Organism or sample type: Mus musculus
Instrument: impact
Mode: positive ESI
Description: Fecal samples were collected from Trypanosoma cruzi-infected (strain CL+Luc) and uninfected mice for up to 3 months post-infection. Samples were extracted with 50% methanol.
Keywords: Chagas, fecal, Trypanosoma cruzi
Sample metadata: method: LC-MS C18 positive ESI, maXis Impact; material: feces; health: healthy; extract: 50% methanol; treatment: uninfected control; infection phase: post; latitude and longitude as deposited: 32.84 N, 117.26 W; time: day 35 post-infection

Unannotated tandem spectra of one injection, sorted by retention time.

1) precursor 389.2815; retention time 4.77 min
> 355.2661[100%]
> 147.1210[44%]
> 353.2492[40%]
> 145.1053[37%]
> 159.1201[33%]
> 371.2606[30%]
> 213.1665[30%]
> 133.1047[29%]
> 107.0902[28%]
> 135.1217[28%]
> 161.1363[25%]
> 337.2548[25%]
> 199.1519[25%]
> 247.1717[24%]
> 121.1050[22%]
> 119.0887[21%]
> 261.1867[21%]
> 211.1509[20%]

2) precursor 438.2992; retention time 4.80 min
> 381.3168[100%]
> 131.0744[97%]
> 253.1977[79%]
> 399.3300[57%]
> 281.2297[54%]
> 382.3201[52%]
> 145.1051[51%]
> 277.1833[44%]
> 123.0482[41%]
> 147.1214[37%]
> 255.2141[32%]
> 159.1209[30%]
> 213.1658[29%]
> 109.1050[28%]
> 400.3326[26%]
> 282.2342[25%]
> 107.0900[24%]
> 85.0335[23%]

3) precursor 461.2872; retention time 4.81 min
> 389.2532[100%]
> 390.2563[24%]

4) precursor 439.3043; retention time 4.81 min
> 131.0744[100%]
> 382.3220[24%]
> 103.0800[20%]
> 137.0634[16%]
> 400.3319[12%]
> 282.2326[10%]
> 144.0492[9%]
> 254.2027[8%]
> 123.0481[8%]
> 132.0785[7%]
> 277.1834[7%]
> 159.1207[6%]
> 135.1209[6%]
> 145.1055[6%]
> 133.1064[6%]
> 85.0691[6%]
> 253.1999[6%]
> 351.0902[6%]

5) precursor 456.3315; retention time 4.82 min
> 131.0744[100%]
> 389.2533[58%]
> 103.0802[19%]
> 454.3307[9%]
> 132.0777[7%]
> 189.1155[5%]

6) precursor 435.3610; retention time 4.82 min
> 381.3179[100%]
> 253.1984[59%]
> 281.2294[50%]
> 399.3293[43%]
> 131.0748[31%]
> 382.3202[30%]
> 109.1053[27%]
> 159.1209[26%]
> 145.1047[24%]
> 213.1668[24%]
> 255.2151[23%]
> 161.1371[22%]
> 271.2107[21%]
> 215.1822[20%]
> 173.1368[19%]
> 147.1202[19%]
> 119.0903[18%]
> 201.1672[17%]

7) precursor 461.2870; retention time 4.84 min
> 389.2535[100%]
> 390.2567[22%]

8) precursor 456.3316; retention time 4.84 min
> 131.0742[100%]
> 389.2542[62%]
> 103.0798[23%]
> 132.0785[7%]
> 189.1166[5%]
> 117.0959[5%]

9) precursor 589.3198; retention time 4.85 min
> 464.2205[100%]
> 466.2346[93%]
> 465.2265[91%]
> 421.2390[22%]
> 299.1419[19%]
> 348.2091[19%]
> 467.2379[19%]
> 406.2147[16%]
> 392.1993[12%]
> 346.1948[9%]
> 447.2184[7%]
> 405.2074[6%]
> 422.2418[5%]
> 349.2122[5%]
> 333.1867[5%]
> 301.1578[4%]

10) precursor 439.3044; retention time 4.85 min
> 137.0640[100%]
> 131.0741[76%]
> 308.0717[40%]
> 351.0884[27%]
> 103.0802[25%]
> 382.3217[11%]
> 151.0795[10%]
> 277.1816[10%]
> 177.0579[9%]
> 145.0329[9%]
> 325.1099[9%]
> 123.0490[8%]
> 267.1717[8%]
> 422.1624[7%]
> 132.0774[7%]
> 175.0430[7%]
> 250.1443[6%]
> 149.0972[5%]

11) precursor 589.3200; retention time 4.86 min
> 466.2346[100%]
> 464.2199[78%]
> 465.2269[70%]
> 299.1425[27%]
> 467.2386[24%]
> 421.2390[18%]
> 348.2097[18%]
> 343.1683[15%]
> 406.2148[15%]
> 392.1999[11%]
> 346.1924[10%]
> 447.2179[6%]
> 405.2071[6%]
> 333.1857[6%]
> 349.2120[5%]
> 407.2184[5%]
> 300.1451[5%]
> 422.2417[4%]

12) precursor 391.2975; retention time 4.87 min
> 355.2650[100%]
> 147.1207[67%]
> 161.1362[53%]
> 133.1047[45%]
> 207.1407[39%]
> 261.1888[39%]
> 119.0896[35%]
> 373.2775[35%]
> 159.1211[34%]
> 107.0898[31%]
> 145.1049[31%]
> 247.1729[30%]
> 213.1663[26%]
> 356.2692[24%]
> 105.0738[23%]
> 211.1506[20%]
> 231.1780[20%]
> 135.1209[18%]

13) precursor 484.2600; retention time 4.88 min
> 359.1636[100%]
> 360.1666[22%]
> 345.1473[18%]
> 131.0743[7%]
> 287.0591[7%]
> 361.1700[5%]
> 159.1199[5%]
> 145.1066[4%]
> 147.1216[4%]
> 271.2089[4%]

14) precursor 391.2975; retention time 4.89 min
> 355.2663[100%]
> 147.1213[90%]
> 161.1361[68%]
> 133.1051[63%]
> 119.0896[48%]
> 159.1206[47%]
> 207.1414[46%]
> 247.1732[43%]
> 261.1880[42%]
> 107.0896[41%]
> 145.1052[39%]
> 105.0738[36%]
> 373.2772[32%]
> 213.1669[28%]
> 211.1522[27%]
> 121.1058[25%]
> 185.1354[24%]
> 171.1214[23%]

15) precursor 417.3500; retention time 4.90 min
> 381.3182[100%]
> 399.3284[94%]
> 159.1208[64%]
> 145.1062[51%]
> 147.1203[45%]
> 255.2124[42%]
> 302.1446[41%]
> 213.1661[38%]
> 227.1845[37%]
> 400.3319[30%]
> 107.0891[29%]
> 161.1369[29%]
> 382.3199[27%]
> 173.1358[26%]
> 171.1208[25%]
> 199.1522[25%]
> 133.1053[24%]
> 105.0744[24%]

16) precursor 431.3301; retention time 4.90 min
> 413.3080[100%]
> 399.3297[38%]
> 255.2129[31%]
> 213.1670[31%]
> 159.1198[30%]
> 414.3102[28%]
> 145.1049[27%]
> 381.3180[25%]
> 227.1824[25%]
> 107.0902[25%]
> 199.1510[23%]
> 241.1965[22%]
> 146.0298[19%]
> 161.1354[19%]
> 201.1669[19%]
> 171.1203[19%]
> 121.1062[18%]
> 135.1206[16%]

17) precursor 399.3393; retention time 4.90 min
> 381.3172[100%]
> 213.1672[38%]
> 145.1055[38%]
> 159.1203[30%]
> 382.3219[25%]
> 255.2118[23%]
> 147.1199[22%]
> 133.1048[20%]
> 109.1048[20%]
> 199.1512[20%]
> 171.1214[18%]
> 107.0902[17%]
> 105.0740[17%]
> 119.0894[16%]
> 227.1843[16%]
> 157.1054[15%]
> 161.1368[14%]
> 185.1362[14%]

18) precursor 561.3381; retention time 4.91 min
> 436.3101[100%]
> 126.0267[45%]
> 413.3076[27%]
> 275.2029[27%]
> 144.1069[22%]
> 437.3120[20%]
> 435.3265[16%]
> 85.0325[13%]
> 429.3025[12%]
> 504.3194[12%]
> 145.1058[11%]
> 428.3025[11%]
> 159.1203[10%]
> 442.3103[8%]
> 431.3074[8%]
> 213.1700[8%]
> 269.1846[8%]
> 121.1047[8%]

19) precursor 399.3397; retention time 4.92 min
> 381.3181[100%]
> 145.1053[43%]
> 213.1674[41%]
> 159.1210[37%]
> 382.3202[30%]
> 199.1519[26%]
> 109.1058[25%]
> 119.0895[25%]
> 147.1205[25%]
> 227.1821[24%]
> 107.0900[22%]
> 173.1355[22%]
> 171.1205[21%]
> 255.2137[21%]
> 133.1054[19%]
> 135.1208[18%]
> 105.0739[16%]
> 185.1357[16%]

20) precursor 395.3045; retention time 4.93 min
> 377.2827[100%]
> 330.2456[95%]
> 359.2722[89%]
> 245.1934[54%]
> 273.1880[51%]
> 147.0841[47%]
> 175.0791[46%]
> 360.2592[44%]
> 163.0792[44%]
> 151.0796[39%]
> 175.1155[32%]
> 255.1766[31%]
> 227.1835[30%]
> 203.1092[27%]
> 161.1010[24%]
> 123.1211[20%]
> 109.1056[18%]
> 157.1047[18%]

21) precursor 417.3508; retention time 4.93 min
> 381.3198[100%]
> 213.1674[44%]
> 399.3253[44%]
> 159.1217[43%]
> 145.1045[42%]
> 107.0893[32%]
> 161.1360[30%]
> 255.2147[28%]
> 199.1519[27%]
> 147.1209[26%]
> 253.1980[25%]
> 157.1049[25%]
> 227.1853[25%]
> 135.1204[25%]
> 133.1045[23%]
> 119.0904[23%]
> 382.3220[22%]
> 187.1536[20%]

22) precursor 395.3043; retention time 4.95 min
> 359.2712[100%]
> 377.2829[100%]
> 330.2465[99%]
> 147.0847[68%]
> 245.1934[64%]
> 163.0794[62%]
> 175.0796[56%]
> 360.2597[53%]
> 151.0789[52%]
> 273.1878[52%]
> 175.1163[38%]
> 161.1003[34%]
> 227.1832[33%]
> 255.1774[31%]
> 203.1104[29%]
> 88.0803[28%]
> 70.0705[27%]
> 157.1048[27%]

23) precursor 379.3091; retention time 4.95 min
> 362.2731[100%]
> 344.2630[83%]
> 361.2879[66%]
> 245.1941[60%]
> 113.0646[38%]
> 72.0867[37%]
> 95.0896[32%]
> 109.1057[29%]
> 119.0903[27%]
> 147.0838[26%]
> 363.2772[25%]
> 255.1801[24%]
> 107.0898[23%]
> 147.1202[22%]
> 175.0784[21%]
> 131.0901[21%]
> 171.1201[21%]
> 133.1048[21%]

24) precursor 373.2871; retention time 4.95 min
> 228.0508[100%]
> 355.2648[28%]
> 159.1207[19%]
> 229.0539[18%]
> 147.1208[17%]
> 133.1055[14%]
> 161.1367[13%]
> 145.1043[12%]
> 261.1890[11%]
> 213.1671[10%]
> 107.0899[10%]
> 119.0899[8%]
> 105.0755[8%]
> 211.1512[8%]
> 185.1359[8%]
> 121.1045[7%]
> 356.2674[7%]
> 199.1513[6%]

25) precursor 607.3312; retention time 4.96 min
> 166.0902[100%]
> 291.1734[32%]
> 148.0795[30%]
> 273.1623[23%]
> 167.0933[10%]
> 168.1049[10%]
> 293.1889[9%]
> 482.2294[8%]
> 292.1764[6%]
> 357.1468[6%]
> 180.1054[5%]

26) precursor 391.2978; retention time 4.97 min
> 355.2656[100%]
> 159.1207[54%]
> 161.1363[30%]
> 147.1206[29%]
> 133.1054[23%]
> 135.1205[23%]
> 356.2693[22%]
> 173.1360[20%]
> 145.1047[18%]
> 199.1517[18%]
> 213.1670[16%]
> 107.0897[15%]
> 337.2552[13%]
> 149.1362[13%]
> 185.1362[13%]
> 177.1314[12%]
> 105.0739[12%]
> 119.0898[12%]

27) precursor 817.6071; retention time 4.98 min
> 355.2657[100%]
> 373.2762[68%]
> 356.2690[27%]
> 374.2795[20%]
> 337.2553[10%]
> 159.1207[4%]

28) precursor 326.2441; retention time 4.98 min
> 86.1014[100%]
> 133.1058[67%]
> 132.1063[60%]
> 135.1206[54%]
> 149.1366[47%]
> 93.0739[46%]
> 159.1217[42%]
> 177.1305[38%]
> 107.0896[33%]
> 131.0899[31%]
> 151.1147[24%]
> 105.0745[22%]
> 91.0579[20%]
> 117.0734[16%]
> 135.0838[16%]
> 83.0540[16%]
> 95.0904[15%]
> 79.0610[14%]

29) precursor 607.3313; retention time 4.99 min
> 166.0900[100%]
> 291.1731[34%]
> 148.0798[33%]
> 180.1059[32%]
> 168.1058[26%]
> 293.1891[22%]
> 273.1625[21%]
> 303.1726[19%]
> 301.1569[16%]
> 359.1630[12%]
> 150.0948[12%]
> 167.0930[11%]
> 275.1803[11%]
> 484.2457[10%]
> 482.2298[9%]
> 347.1635[9%]
> 299.1421[8%]
> 305.1521[8%]

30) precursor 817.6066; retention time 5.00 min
> 355.2656[100%]
> 373.2762[63%]
> 356.2688[27%]
> 374.2795[18%]
> 337.2549[10%]
> 159.1207[5%]

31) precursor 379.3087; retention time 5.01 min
> 344.2608[100%]
> 361.2877[99%]
> 273.1881[42%]
> 245.1935[39%]
> 147.0842[39%]
> 163.0790[33%]
> 175.0790[33%]
> 151.0793[26%]
> 175.1158[21%]
> 255.1772[19%]
> 345.2645[19%]
> 161.1000[19%]
> 362.2896[19%]
> 227.1825[18%]
> 290.2140[16%]
> 203.1104[16%]
> 189.0947[14%]
> 185.1000[13%]

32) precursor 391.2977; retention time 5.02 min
> 355.2659[100%]
> 159.1208[56%]
> 147.1208[35%]
> 161.1365[31%]
> 337.2559[27%]
> 135.1206[25%]
> 133.1052[23%]
> 173.1357[23%]
> 356.2686[21%]
> 145.1051[20%]
> 121.1053[17%]
> 213.1666[17%]
> 199.1517[16%]
> 119.0896[16%]
> 107.0896[13%]
> 195.1417[13%]
> 177.1312[13%]
> 185.1358[12%]

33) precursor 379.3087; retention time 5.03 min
> 344.2609[100%]
> 361.2871[97%]
> 147.0845[46%]
> 273.1877[41%]
> 245.1927[40%]
> 163.0791[40%]
> 175.0787[36%]
> 151.0793[30%]
> 175.1153[25%]
> 161.0999[23%]
> 255.1774[20%]
> 345.2642[19%]
> 227.1825[19%]
> 203.1099[18%]
> 185.0995[17%]
> 362.2899[17%]
> 81.0747[17%]
> 189.0947[17%]

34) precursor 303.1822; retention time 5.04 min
> 243.1515[100%]
> 215.1207[34%]
> 180.1048[22%]
> 224.1273[20%]
> 166.0906[19%]
> 244.1549[17%]
> 181.9820[15%]
> 230.1436[15%]
> 229.1360[11%]
> 233.1318[10%]
> 199.9932[10%]
> 206.1180[9%]
> 124.0784[9%]
> 274.1333[9%]
> 215.1553[9%]
> 226.1285[8%]
> 120.0892[7%]
> 228.1292[7%]

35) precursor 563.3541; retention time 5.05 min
> 438.3243[100%]
> 126.0257[41%]
> 277.2190[31%]
> 439.3279[29%]
> 437.3393[18%]
> 144.1058[16%]
> 85.0328[14%]
> 121.1049[11%]
> 135.1204[11%]
> 379.2496[10%]
> 402.2324[10%]
> 384.2233[8%]
> 361.2400[7%]
> 278.2223[6%]
> 162.1161[6%]
> 259.2079[5%]
> 149.1357[5%]
> 440.3309[5%]

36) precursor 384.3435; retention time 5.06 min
> 348.2923[100%]
> 365.3190[49%]
> 349.2951[29%]
> 366.3213[17%]
> 72.0861[12%]
> 330.2814[9%]
> 95.0901[6%]
> 133.1036[6%]
> 350.2985[5%]
> 121.1048[4%]
> 147.1207[4%]

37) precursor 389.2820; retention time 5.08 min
> 353.2503[100%]
> 335.2396[76%]
> 159.1207[46%]
> 355.2657[44%]
> 157.1049[32%]
> 133.1051[31%]
> 371.2596[31%]
> 147.1208[30%]
> 317.2284[29%]
> 145.1050[28%]
> 197.1351[28%]
> 199.1512[26%]
> 135.1206[24%]
> 245.1562[24%]
> 354.2546[22%]
> 227.1470[22%]
> 175.1159[22%]
> 225.1661[22%]

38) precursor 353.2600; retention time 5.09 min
> 145.1048[100%]
> 143.0893[95%]
> 235.1522[90%]
> 297.1881[89%]
> 245.1566[85%]
> 157.1053[78%]
> 225.1685[69%]
> 271.1724[68%]
> 185.1360[66%]
> 183.1202[66%]
> 171.1207[63%]
> 227.1466[59%]
> 253.1610[57%]
> 159.1214[55%]
> 209.1348[54%]
> 199.1510[51%]
> 317.2283[51%]
> 335.2391[49%]

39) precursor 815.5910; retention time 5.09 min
> 355.2649[100%]
> 353.2497[84%]
> 373.2757[79%]
> 371.2602[50%]
> 389.2708[39%]
> 356.2690[25%]
> 354.2531[24%]
> 335.2400[20%]
> 374.2794[20%]
> 372.2637[14%]
> 337.2550[12%]
> 390.2740[11%]
> 271.1724[11%]
> 245.1566[9%]
> 407.2802[9%]
> 391.2837[6%]
> 336.2417[5%]
> 317.2292[4%]

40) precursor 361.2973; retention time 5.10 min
> 324.2926[100%]
> 341.3194[37%]
> 325.2953[21%]
> 306.2834[11%]
> 72.0851[10%]
> 342.3135[8%]
> 95.0888[6%]
> 147.0857[5%]
> 109.1063[5%]
> 326.2961[5%]

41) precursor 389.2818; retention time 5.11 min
> 353.2495[100%]
> 335.2396[54%]
> 371.2606[53%]
> 159.1215[44%]
> 355.2650[44%]
> 147.1206[35%]
> 145.1052[34%]
> 133.1055[31%]
> 199.1512[28%]
> 211.1519[25%]
> 135.1212[24%]
> 157.1049[24%]
> 119.0901[24%]
> 227.1459[23%]
> 105.0741[22%]
> 161.1353[20%]
> 245.1574[20%]
> 197.1362[20%]

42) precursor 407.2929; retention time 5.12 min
> 353.2495[100%]
> 213.1668[51%]
> 371.2585[50%]
> 307.2449[32%]
> 199.1523[29%]
> 335.2388[28%]
> 325.2540[27%]
> 354.2543[26%]
> 243.1425[25%]
> 145.1052[21%]
> 231.1770[21%]
> 227.1460[19%]
> 245.1568[18%]
> 157.1049[17%]
> 159.1205[16%]
> 197.1376[16%]
> 147.1213[16%]
> 185.1355[15%]

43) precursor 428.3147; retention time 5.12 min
> 85.0332[100%]
> 249.1871[94%]
> 145.1059[47%]
> 119.0893[45%]
> 147.1212[43%]
> 121.1049[42%]
> 213.1671[41%]
> 355.2644[41%]
> 144.1057[35%]
> 371.2608[35%]
> 135.1209[35%]
> 133.1045[33%]
> 159.1206[33%]
> 173.1372[27%]
> 137.1006[27%]
> 353.2506[27%]
> 107.0891[25%]
> 231.1765[24%]

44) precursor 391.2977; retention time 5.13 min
> 355.2655[100%]
> 159.1206[73%]
> 133.1053[34%]
> 161.1363[26%]
> 145.1049[25%]
> 147.1210[24%]
> 337.2540[24%]
> 356.2685[23%]
> 135.1208[23%]
> 199.1517[21%]
> 105.0739[20%]
> 373.2765[19%]
> 173.1359[19%]
> 213.1668[17%]
> 177.1307[15%]
> 107.0897[15%]
> 195.1418[14%]
> 131.0895[14%]

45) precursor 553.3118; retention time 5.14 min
> 85.0332[100%]
> 331.1928[94%]
> 144.1059[83%]
> 130.0902[66%]
> 430.2235[58%]
> 274.1115[44%]
> 166.0899[33%]
> 164.0407[33%]
> 131.0897[32%]
> 122.0314[31%]
> 187.1514[29%]
> 201.1676[29%]
> 183.0685[28%]
> 243.1505[27%]
> 145.1059[26%]
> 376.2527[26%]
> 119.0905[24%]
> 424.2527[23%]

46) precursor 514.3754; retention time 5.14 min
> 131.0742[100%]
> 447.2944[31%]
> 103.0795[21%]
> 132.0780[8%]
> 117.0952[8%]
> 259.1840[8%]
> 189.1163[4%]

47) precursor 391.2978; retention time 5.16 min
> 355.2658[100%]
> 159.1210[66%]
> 133.1051[26%]
> 337.2556[26%]
> 147.1209[25%]
> 161.1363[24%]
> 356.2698[24%]
> 173.1364[20%]
> 145.1052[20%]
> 135.1208[19%]
> 105.0741[18%]
> 199.1516[18%]
> 373.2767[16%]
> 213.1675[16%]
> 121.1061[14%]
> 131.0891[13%]
> 195.1418[12%]
> 107.0893[12%]

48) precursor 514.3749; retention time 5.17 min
> 131.0743[100%]
> 447.2947[29%]
> 259.1841[20%]
> 103.0798[17%]
> 132.0784[7%]
> 287.1773[6%]
> 189.1166[5%]
> 117.0952[5%]
> 112.1158[5%]
> 175.1372[4%]

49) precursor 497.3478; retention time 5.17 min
> 131.0742[100%]
> 149.1000[39%]
> 103.0795[25%]
> 189.1316[13%]
> 117.0955[8%]
> 175.1167[6%]
> 132.0771[5%]
> 150.1036[5%]
> 355.2713[5%]
> 447.2460[4%]

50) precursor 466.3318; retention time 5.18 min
> 447.2430[100%]
> 355.2654[22%]
> 429.2319[21%]
> 448.2466[20%]
> 305.2150[17%]
> 446.2802[15%]
> 123.0472[13%]
> 159.1203[12%]
> 85.0332[10%]
> 161.1362[9%]
> 149.1352[8%]
> 147.1206[7%]
> 411.2237[7%]
> 373.2762[7%]
> 437.2752[7%]
> 356.2719[7%]
> 419.2629[7%]
> 133.1061[6%]

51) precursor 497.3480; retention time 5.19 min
> 131.0742[100%]
> 103.0795[24%]
> 149.1003[24%]
> 416.3426[12%]
> 132.0764[8%]
> 189.1304[8%]
> 117.0949[8%]
> 317.0693[7%]
> 175.1145[7%]
> 159.1217[7%]
> 85.0334[6%]
> 133.1055[6%]
> 203.1489[6%]
> 175.1416[6%]
> 109.1038[5%]
> 126.0249[5%]
> 147.1229[5%]
> 462.2730[5%]

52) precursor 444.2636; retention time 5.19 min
> 138.0951[100%]
> 251.1786[45%]
> 122.0641[18%]
> 207.1516[15%]
> 140.1102[14%]
> 139.0984[11%]
> 252.1818[9%]
> 279.1731[7%]
> 124.0794[6%]
> 235.1476[6%]

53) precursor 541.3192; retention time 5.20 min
> 251.1790[100%]
> 279.1734[53%]
> 138.0952[51%]
> 426.2423[22%]
> 116.0746[19%]
> 263.1408[18%]
> 252.1815[17%]
> 120.0841[14%]
> 207.1522[13%]
> 280.1747[10%]
> 235.1460[9%]
> 140.1108[8%]
> 162.1159[7%]
> 139.0995[7%]
> 132.1062[6%]
> 427.2415[6%]
> 398.2476[5%]
> 131.0742[5%]

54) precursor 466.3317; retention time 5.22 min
> 305.2132[100%]
> 123.0480[100%]
> 85.0331[52%]
> 407.2456[22%]
> 277.2185[20%]
> 306.2169[18%]
> 144.1054[12%]
> 163.0794[7%]
> 124.0515[7%]
> 447.2425[6%]
> 408.2463[6%]
> 278.2226[5%]
> 137.0636[5%]
> 149.0622[4%]

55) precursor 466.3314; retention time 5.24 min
> 123.0478[100%]
> 305.2141[88%]
> 85.0333[55%]
> 306.2166[18%]
> 407.2446[17%]
> 277.2192[15%]
> 144.1051[11%]
> 124.0520[8%]
> 163.0800[8%]
> 149.0641[7%]
> 408.2474[5%]
> 278.2207[5%]
> 147.1194[5%]
> 159.1217[4%]
> 137.0641[4%]
> 287.2042[4%]

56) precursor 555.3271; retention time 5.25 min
> 130.0537[100%]
> 189.1668[97%]
> 333.2077[63%]
> 144.1053[62%]
> 85.0329[53%]
> 119.0894[48%]
> 122.0316[33%]
> 133.1053[32%]
> 164.0415[29%]
> 130.0898[25%]
> 105.0739[24%]
> 426.2701[22%]
> 394.2991[18%]
> 160.0470[17%]
> 147.1200[17%]
> 243.1483[17%]
> 91.0585[17%]
> 203.1840[15%]

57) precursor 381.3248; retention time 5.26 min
> 346.2762[100%]
> 363.3031[92%]
> 163.0788[48%]
> 151.0788[46%]
> 275.2036[41%]
> 292.2304[32%]
> 364.3057[24%]
> 347.2817[20%]
> 175.1151[17%]
> 247.2078[17%]
> 135.0840[17%]
> 257.1927[16%]
> 165.0941[14%]
> 149.0999[12%]
> 187.1144[11%]
> 164.0808[10%]
> 147.0853[9%]
> 152.0825[9%]

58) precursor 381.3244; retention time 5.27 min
> 346.2774[100%]
> 363.3030[76%]
> 151.0792[69%]
> 163.0793[53%]
> 275.2040[39%]
> 292.2294[27%]
> 347.2802[22%]
> 135.0853[20%]
> 175.1151[19%]
> 257.1930[16%]
> 364.3073[16%]
> 147.0831[14%]
> 247.2081[14%]
> 149.0996[13%]
> 177.0947[11%]
> 72.0850[11%]
> 164.0777[11%]
> 229.1968[9%]

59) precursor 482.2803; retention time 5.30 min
> 289.1934[100%]
> 176.1105[90%]
> 335.1934[48%]
> 188.1465[43%]
> 162.1161[38%]
> 158.1002[37%]
> 353.2024[36%]
> 245.1670[30%]
> 169.1383[21%]
> 241.1589[20%]
> 290.1981[18%]
> 86.1011[18%]
> 317.1840[18%]
> 160.0808[16%]
> 335.2401[13%]
> 177.1139[11%]
> 279.1728[11%]
> 353.2506[10%]

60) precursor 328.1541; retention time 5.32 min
> 268.1235[100%]
> 298.1350[95%]
> 238.1142[77%]
> 259.1200[36%]
> 245.1203[34%]
> 208.1043[31%]
> 275.1314[22%]
> 215.1100[21%]
> 269.1297[18%]
> 209.1110[17%]
> 229.1091[17%]
> 289.1301[12%]
> 239.1188[12%]
> 227.1109[12%]
> 217.1089[11%]
> 232.1140[11%]
> 247.1184[10%]
> 266.1281[10%]

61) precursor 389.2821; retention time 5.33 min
> 353.2509[100%]
> 371.2607[56%]
> 159.1213[50%]
> 147.1205[41%]
> 355.2644[36%]
> 335.2391[31%]
> 157.1037[31%]
> 145.1049[30%]
> 175.1168[28%]
> 197.1352[27%]
> 199.1511[24%]
> 119.0892[24%]
> 109.1054[23%]
> 133.1044[22%]
> 121.1053[22%]
> 161.1363[22%]
> 105.0742[21%]
> 215.1451[20%]

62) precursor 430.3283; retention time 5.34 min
> 85.0333[100%]
> 287.2244[78%]
> 325.2402[42%]
> 223.2093[27%]
> 144.1051[27%]
> 353.2371[20%]
> 205.1983[20%]
> 149.1363[17%]
> 389.2704[17%]
> 135.1210[16%]
> 109.1050[15%]
> 121.1052[14%]
> 413.3074[14%]
> 159.1209[14%]
> 288.2300[13%]
> 269.2149[12%]
> 145.1056[12%]
> 251.2020[11%]

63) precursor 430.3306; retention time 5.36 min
> 85.0333[100%]
> 287.2245[66%]
> 356.2701[57%]
> 355.2651[49%]
> 325.2393[32%]
> 373.2766[27%]
> 413.3079[23%]
> 411.2210[23%]
> 374.2797[22%]
> 161.1360[21%]
> 159.1204[21%]
> 144.1056[20%]
> 223.2082[19%]
> 247.1717[17%]
> 107.0894[17%]
> 147.1210[17%]
> 149.1373[16%]
> 199.1513[16%]

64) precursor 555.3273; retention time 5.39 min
> 333.2086[100%]
> 85.0333[95%]
> 130.0901[67%]
> 144.1059[57%]
> 189.1678[35%]
> 122.0310[34%]
> 274.1133[29%]
> 203.1825[27%]
> 164.0409[25%]
> 119.0894[25%]
> 133.1049[24%]
> 183.0688[24%]
> 334.2119[23%]
> 378.2657[20%]
> 394.2975[20%]
> 426.2686[15%]
> 231.1787[15%]
> 243.1497[15%]

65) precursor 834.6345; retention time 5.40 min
> 373.2762[100%]
> 355.2656[95%]
> 426.3232[30%]
> 374.2794[27%]
> 356.2691[26%]
> 431.2788[13%]
> 427.3265[9%]
> 391.2872[8%]

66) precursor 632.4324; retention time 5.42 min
> 299.1415[100%]
> 355.2650[78%]
> 465.2523[45%]
> 356.2693[22%]
> 301.1246[20%]
> 300.1428[20%]
> 427.1550[18%]
> 373.2762[18%]
> 429.1672[17%]
> 466.2580[16%]
> 327.1377[13%]
> 507.1533[13%]
> 287.1393[10%]
> 447.2429[10%]
> 255.1194[9%]
> 430.1780[7%]
> 326.1285[6%]
> 374.2787[6%]

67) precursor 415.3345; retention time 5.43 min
> 397.3114[100%]
> 213.1661[35%]
> 398.3159[32%]
> 159.1219[26%]
> 147.1202[25%]
> 145.1051[24%]
> 255.2125[22%]
> 161.1367[21%]
> 227.1820[20%]
> 215.1821[16%]
> 289.2197[16%]
> 133.1042[16%]
> 95.0901[16%]
> 119.0898[15%]
> 173.1371[15%]
> 395.2973[14%]
> 199.1510[14%]
> 241.2000[14%]

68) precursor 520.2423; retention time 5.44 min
> 228.0512[100%]
> 393.1294[41%]
> 168.1056[28%]
> 395.1418[16%]
> 229.0542[15%]
> 293.1889[11%]
> 166.0900[10%]
> 394.1339[10%]
> 230.0623[6%]
> 150.0944[6%]
> 275.1774[6%]
> 467.2718[5%]

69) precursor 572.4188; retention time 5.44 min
> 131.0742[100%]
> 103.0795[16%]
> 505.3333[15%]
> 132.0777[8%]
> 117.0953[7%]
> 471.2841[6%]
> 189.1157[5%]
> 175.1380[5%]
> 492.3327[5%]

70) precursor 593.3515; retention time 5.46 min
> 180.1054[100%]
> 303.1728[60%]
> 343.1672[16%]
> 468.2516[12%]
> 304.1763[12%]
> 181.1089[12%]
> 344.1736[11%]
> 124.0797[7%]

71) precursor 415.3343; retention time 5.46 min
> 397.3128[100%]
> 85.0328[46%]
> 213.1662[35%]
> 145.1059[34%]
> 159.1221[27%]
> 133.1056[23%]
> 398.3165[22%]
> 199.1521[20%]
> 157.1046[18%]
> 135.1214[18%]
> 227.1809[18%]
> 255.2135[17%]
> 147.1206[16%]
> 171.1201[14%]
> 303.2339[13%]
> 289.2211[13%]
> 187.1515[13%]
> 161.1367[13%]

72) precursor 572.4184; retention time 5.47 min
> 131.0741[100%]
> 505.3372[17%]
> 103.0795[14%]
> 189.1155[8%]
> 117.0955[7%]
> 132.0770[6%]

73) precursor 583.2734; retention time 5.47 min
> 297.1260[100%]
> 580.3656[25%]
> 298.1300[17%]
> 299.1396[11%]
> 180.1058[8%]
> 581.3651[7%]
> 508.3501[6%]
> 483.3408[5%]
> 303.1703[5%]
> 135.1229[5%]
> 192.0708[4%]

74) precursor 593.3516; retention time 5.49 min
> 180.1056[100%]
> 303.1731[57%]
> 343.1681[13%]
> 181.1086[12%]
> 304.1766[10%]
> 468.2512[10%]
> 344.1742[9%]
> 124.0798[7%]
